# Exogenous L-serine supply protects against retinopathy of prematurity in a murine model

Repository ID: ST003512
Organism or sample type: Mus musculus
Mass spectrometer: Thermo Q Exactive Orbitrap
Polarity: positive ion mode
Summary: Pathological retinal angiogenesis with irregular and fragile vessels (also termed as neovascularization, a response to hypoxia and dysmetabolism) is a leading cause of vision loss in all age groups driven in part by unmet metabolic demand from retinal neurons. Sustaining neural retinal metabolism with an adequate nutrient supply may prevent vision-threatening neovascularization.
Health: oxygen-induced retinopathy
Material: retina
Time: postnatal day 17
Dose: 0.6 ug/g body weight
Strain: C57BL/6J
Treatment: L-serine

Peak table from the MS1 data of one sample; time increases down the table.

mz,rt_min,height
105.954,10.89,4.5e4
356.076,10.89,3.0e4
174.112,10.89,2.6e4
205.067,10.92,1.0e5
290.127,10.92,2.8e4
149.026,10.94,1.1e5
128.070,10.94,6.9e4
151.075,10.94,5.3e4
157.133,10.94,2.8e4
172.066,10.96,1.0e5
130.065,10.96,8.1e4
355.073,10.98,2.3e5
147.022,10.98,6.4e4
123.964,10.98,4.9e4
258.108,10.98,4.5e4
91.055,10.98,3.4e4
542.067,11.01,2.2e5
136.061,11.01,1.9e5
428.035,11.01,1.5e5
686.096,11.01,1.0e5
308.090,11.01,9.2e4
524.056,11.01,9.0e4
246.144,11.01,4.0e4
338.340,11.01,3.1e4
182.081,11.01,2.8e4
86.060,11.03,1.2e5
384.149,11.03,7.8e4
204.097,11.03,7.2e4
231.144,11.03,7.0e4
346.123,11.03,6.8e4
724.081,11.03,3.5e4
145.014,11.03,3.3e4
244.094,11.03,3.2e4
460.192,11.03,2.7e4
150.034,11.03,2.7e4
291.070,11.03,2.7e4
499.211,11.03,2.5e4
325.042,11.05,1.6e5
422.104,11.05,9.1e4
213.097,11.05,6.8e4
